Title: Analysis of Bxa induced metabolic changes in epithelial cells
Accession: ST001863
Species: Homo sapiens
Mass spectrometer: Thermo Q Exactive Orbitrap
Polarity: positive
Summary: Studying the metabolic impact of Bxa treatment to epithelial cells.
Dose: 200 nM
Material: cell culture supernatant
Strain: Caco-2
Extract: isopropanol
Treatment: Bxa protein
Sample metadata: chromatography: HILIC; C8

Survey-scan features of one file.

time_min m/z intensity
3.27 160.076 7.2e4
3.29 611.055 1.7e4
3.31 203.081 1.1e5
3.31 227.175 2.0e4
3.32 176.078 3.1e4
3.34 124.039 4.5e4
3.34 124.087 1.3e5
3.36 114.094 1.9e4
3.36 116.045 2.3e4
3.37 211.071 6.6e4
3.38 250.988 1.4e5
3.38 203.081 1.1e5
3.38 159.051 8.7e4
3.39 81.045 2.2e4
3.40 153.041 8.8e4
3.41 115.050 2.4e4
3.42 211.071 6.8e4
3.44 147.931 4.7e4
3.45 408.165 4.3e4
3.45 188.958 3.0e4
3.46 307.136 1.7e5
3.46 412.106 5.9e4
3.46 411.110 4.7e4
3.46 293.121 4.5e4
3.46 407.169 2.9e4
3.46 306.139 2.1e4
3.46 336.163 1.8e4
3.47 190.957 2.9e4
3.47 149.931 4.5e4
3.47 247.093 3.3e4
3.48 137.046 1.6e5
3.48 209.153 2.9e4
3.48 426.142 4.6e4
3.48 292.125 2.3e4
3.49 310.148 1.4e5
3.49 414.122 1.2e5
3.49 456.126 1.1e5
3.49 413.125 9.6e4
3.49 309.151 7.1e4
3.49 410.181 3.6e4
3.49 513.159 3.3e4
3.49 514.155 3.2e4
3.49 412.129 3.0e4
3.49 409.185 3.0e4
3.49 394.353 2.8e4
3.49 439.117 2.8e4
3.50 153.041 1.5e5
3.52 153.041 1.7e5
3.52 211.189 1.6e5
3.55 209.118 2.1e4
3.56 196.170 1.7e5
3.56 285.083 6.3e4
3.58 80.049 4.5e4
3.61 208.099 8.7e4
3.61 193.088 5.9e4
3.61 207.102 2.3e4
3.61 194.070 1.9e4
3.62 124.052 7.5e4
3.63 153.041 1.9e5
3.63 313.092 1.1e5
3.63 210.114 8.6e4
3.64 196.170 1.7e5
3.66 196.170 1.7e5
3.67 151.096 1.0e5
3.69 312.073 2.3e4
3.70 196.170 1.6e5
3.72 153.041 1.3e5
3.73 114.091 5.2e4
3.74 184.986 1.8e4
3.75 439.383 2.3e4
3.75 424.364 4.5e4
3.75 687.216 3.8e4
3.75 452.395 2.9e4
3.75 402.104 2.1e4
3.78 203.081 1.1e5
3.78 123.052 2.3e4
3.79 168.123 2.3e4
3.81 203.081 1.1e5
3.81 313.105 3.3e4
3.81 173.078 2.9e4
3.81 89.060 2.2e4
3.82 151.096 1.6e5
3.83 496.421 4.7e4
3.83 516.173 2.5e4
3.84 438.379 8.0e4
3.86 482.406 1.2e5
3.86 296.115 1.3e5
3.90 181.038 7.5e4
3.91 515.170 1.0e5
3.91 295.119 3.4e4
3.94 196.170 1.9e5
3.96 456.180 1.8e4
3.96 528.180 4.9e4
3.97 203.081 1.1e5
3.97 414.301 3.6e4
3.98 432.311 5.6e4
3.98 468.390 6.4e4
4.00 605.064 7.8e4
4.00 450.322 4.7e4
4.01 155.045 2.0e4
4.01 246.080 2.7e4
4.02 490.121 2.5e4
4.02 483.409 3.4e4
4.04 419.553 4.2e4
4.04 607.061 7.6e4
4.05 660.064 5.1e4
4.05 389.057 7.0e4
4.05 656.070 3.0e4
4.06 658.067 5.0e4
4.06 603.067 5.0e4
4.06 394.049 2.0e4
4.07 526.432 1.3e5
4.07 209.056 8.9e4
4.07 540.448 5.2e4
4.08 158.081 4.6e4
4.09 664.058 2.0e4
4.09 181.038 8.8e4
4.10 302.071 1.3e5
4.10 301.075 3.6e4
4.12 505.049 2.5e4
4.12 166.097 2.5e4
4.12 611.055 2.0e4
4.13 609.058 4.8e4
4.13 169.036 7.9e4
4.13 385.150 2.3e4
4.14 203.081 9.0e4
4.14 367.548 2.9e4
4.14 217.105 2.1e4
4.14 176.071 1.1e5
4.14 335.106 1.1e5
4.14 380.049 2.5e4
4.16 386.147 8.3e4
4.16 442.060 7.0e4
4.17 123.055 1.2e5
4.17 181.038 9.9e4
4.18 503.052 7.4e4
4.18 512.416 6.7e4
4.18 556.442 6.5e4
4.18 450.048 5.4e4
4.18 470.559 2.3e4
4.19 718.059 4.0e4
4.20 570.458 9.7e4
4.20 196.170 1.7e5
4.21 289.041 1.1e5
4.21 123.055 1.1e5
4.21 662.061 3.7e4
4.21 328.141 2.9e4
4.21 353.048 2.9e4
4.22 420.551 3.2e4
4.22 557.446 1.9e4
4.23 391.054 1.8e5
4.23 584.474 3.5e4
4.23 196.126 1.9e4
4.23 421.550 1.8e4
4.24 497.061 1.6e5
4.24 181.038 1.0e5
4.25 393.051 1.7e5
4.25 448.051 1.4e5
4.25 471.557 3.2e4
4.25 571.462 3.1e4
4.25 88.064 3.1e4
4.25 552.560 1.9e4
4.25 203.081 9.4e4
4.25 79.229 3.7e4
4.26 285.083 2.9e4
4.26 291.038 2.1e4
4.27 707.076 1.4e5
4.27 721.056 8.5e4
4.27 556.055 7.8e4
4.27 79.008 3.1e4
4.27 79.451 3.0e4
4.27 310.550 2.5e4
4.27 474.553 2.2e4
4.28 418.554 4.5e4
4.28 153.041 3.7e4
4.28 397.045 3.1e4
4.29 335.106 4.8e4
4.29 71.037 3.0e4
4.29 176.055 5.4e4
4.29 134.045 2.5e4
4.29 628.500 2.5e4
4.30 614.484 7.0e4
4.30 417.556 3.2e4
4.30 392.052 3.4e4
4.30 79.230 2.6e4
4.30 296.135 2.3e4
4.30 79.008 2.2e4
4.30 288.299 2.2e4
4.30 79.452 2.1e4
4.30 723.053 2.1e4
4.31 158.045 2.3e4
4.32 196.170 1.6e5
4.32 501.055 1.5e5
4.32 550.064 1.0e5
4.32 203.081 9.0e4
4.32 365.551 6.2e4
4.32 288.280 2.0e4
4.33 339.049 9.2e4
4.33 230.047 6.9e4
4.33 366.549 5.2e4
4.33 364.552 5.2e4
4.34 313.546 2.0e4
4.34 344.042 6.0e4
4.34 495.064 5.4e4
4.34 337.052 5.0e4
4.34 290.003 2.0e4
4.35 712.069 1.3e5
4.35 528.180 4.7e4
4.35 718.023 2.0e4
4.36 473.554 2.7e4
4.36 395.048 8.6e4
4.36 288.281 2.2e4
4.37 555.056 1.0e5
4.37 363.554 2.8e4
4.37 558.052 2.0e4
4.37 551.062 1.4e5
4.37 181.038 1.3e5
4.37 447.053 4.2e4
4.37 606.063 3.7e4
4.37 644.495 3.3e4
4.37 549.065 3.0e4
4.37 608.060 2.9e4
4.37 557.053 2.6e4
4.37 553.558 2.1e4
4.38 472.556 3.8e4
4.39 196.170 1.4e5
4.39 445.056 5.2e4
4.39 288.281 2.4e4
4.40 600.469 5.3e4
4.41 604.066 2.0e4
4.41 158.027 9.4e4
4.41 550.629 3.4e4
4.43 341.046 3.7e4
4.43 311.549 3.4e4
4.43 234.041 4.1e4
4.43 659.514 1.9e4
4.44 312.547 3.2e4
4.44 288.299 3.1e4
4.44 243.098 1.9e4
4.45 288.280 3.0e4
4.46 658.511 4.6e4
4.47 312.126 2.4e4
4.50 324.138 7.1e4
4.50 345.085 3.5e4
4.51 307.111 6.1e4
4.51 288.280 3.6e4
4.51 368.164 3.4e4
4.51 652.516 2.8e4
4.51 230.141 2.1e4
4.52 231.149 7.6e4
4.52 139.050 4.5e4
4.52 288.299 3.9e4
4.52 325.102 5.9e4
4.53 196.170 1.4e5
4.53 326.125 5.5e4
4.53 361.080 2.3e4
4.53 309.117 2.0e4
4.54 343.088 1.1e5
4.55 359.083 6.9e4
4.55 177.102 2.6e4
4.55 210.097 2.0e4
4.56 178.086 3.2e4
4.57 182.081 6.4e4
4.57 702.537 3.1e4
4.57 257.059 2.4e4
4.58 335.106 1.8e4
4.59 137.046 3.9e4
4.61 174.055 3.2e4
4.63 288.299 4.8e4
4.63 420.348 3.3e4
4.63 144.938 2.0e4
4.63 108.081 1.9e4
4.66 392.316 9.4e4
4.66 316.331 2.2e4
4.67 316.310 3.0e4
4.67 170.154 1.7e4
4.67 232.044 8.5e4
4.67 314.306 3.6e4
4.68 288.299 7.3e4
4.68 186.222 5.0e4
4.68 332.307 2.0e4
4.68 202.216 1.9e4
4.69 102.128 8.6e4
4.69 288.280 8.2e4
4.69 194.070 3.4e4
4.69 288.274 2.1e4
4.69 288.282 6.2e4
4.69 196.067 3.0e4
4.69 344.316 2.5e4
4.71 286.274 9.1e4
4.71 272.295 7.3e4
4.71 276.075 6.8e4
4.71 260.165 4.9e4
4.71 374.327 3.7e4
4.71 245.267 2.7e4
4.71 344.353 1.9e4
4.71 258.279 2.4e4
4.72 130.159 1.8e5
4.72 318.328 8.7e4
4.72 304.285 2.7e4
4.72 284.331 2.5e4
4.73 225.160 3.9e4
4.73 72.072 2.6e4
4.73 302.269 2.4e4
4.73 72.073 2.0e4
4.73 180.087 9.8e4
4.73 332.316 6.7e4
4.73 360.348 2.8e4
4.75 122.096 5.3e4
4.75 280.191 3.3e4
4.75 126.022 3.4e4
4.76 517.331 1.0e5
4.76 500.305 6.9e4
4.76 482.294 3.5e4
4.76 378.161 6.8e4
4.76 464.283 5.7e4
4.76 168.033 2.5e4
4.77 356.942 3.1e4
4.77 220.118 2.0e4
4.77 196.170 1.6e5
4.77 74.096 6.2e4
4.77 354.945 2.4e4
4.78 239.149 1.4e5
4.78 144.982 9.2e4
4.78 130.050 3.5e4
4.78 256.176 3.0e4
4.78 688.521 2.6e4
4.79 102.128 9.1e4
4.79 746.563 3.2e4
4.79 158.027 1.9e5
4.79 144.066 9.7e4
4.79 290.124 4.5e4
4.79 211.108 4.5e4
4.79 321.999 1.9e4
4.79 233.063 1.8e4
4.80 732.547 2.8e4
4.81 89.507 1.8e5
4.81 203.081 1.1e5
4.81 306.991 6.4e4
4.81 203.931 5.5e4
4.81 342.968 4.5e4
4.81 205.928 4.0e4
4.81 155.974 2.6e4
4.81 344.965 2.2e4
4.81 312.803 2.1e4
4.81 446.028 2.0e4
4.81 221.941 1.9e4
4.81 283.975 1.8e4
4.81 325.113 2.1e4
4.82 275.993 5.7e4
4.82 283.104 5.6e4
4.83 145.050 1.0e5
4.83 151.061 9.8e4
4.83 410.051 6.1e4
4.83 229.988 2.4e4
4.83 204.087 3.8e4
4.84 196.170 1.7e5
4.84 144.066 1.2e5
4.84 97.028 4.2e4
4.84 163.060 3.7e4
4.85 440.149 5.4e4
4.85 386.147 4.2e4
4.85 138.049 7.0e4
4.86 127.039 6.8e4
4.86 214.096 1.8e4
4.87 354.080 5.8e4
4.87 109.028 1.8e4
4.87 144.066 1.5e5
4.87 212.074 4.1e4
4.87 138.043 2.0e4
4.88 216.085 1.3e5
4.88 85.028 6.3e4
4.89 89.507 1.1e5
4.89 118.065 8.6e4
4.89 162.076 4.3e4
4.91 144.066 1.4e5
4.91 271.093 3.1e4
4.92 533.326 6.3e4
4.93 98.512 3.8e4
4.93 154.990 3.6e4
4.93 150.020 2.3e4
4.93 234.990 2.0e4
4.93 89.507 1.3e5
4.93 280.996 3.1e4
4.93 133.927 1.7e4
4.94 141.000 7.2e4
4.94 281.030 1.8e4
4.95 118.065 9.5e4
4.95 144.982 8.8e4
4.95 243.134 4.1e4
4.95 790.589 3.1e4
4.96 351.101 4.9e4
4.96 269.088 3.8e4
4.96 233.956 1.8e4
4.96 144.066 7.6e4
4.96 663.454 2.4e4
4.96 214.096 2.1e4
4.97 548.504 3.8e4
4.98 210.058 2.1e4
4.99 195.123 3.2e4
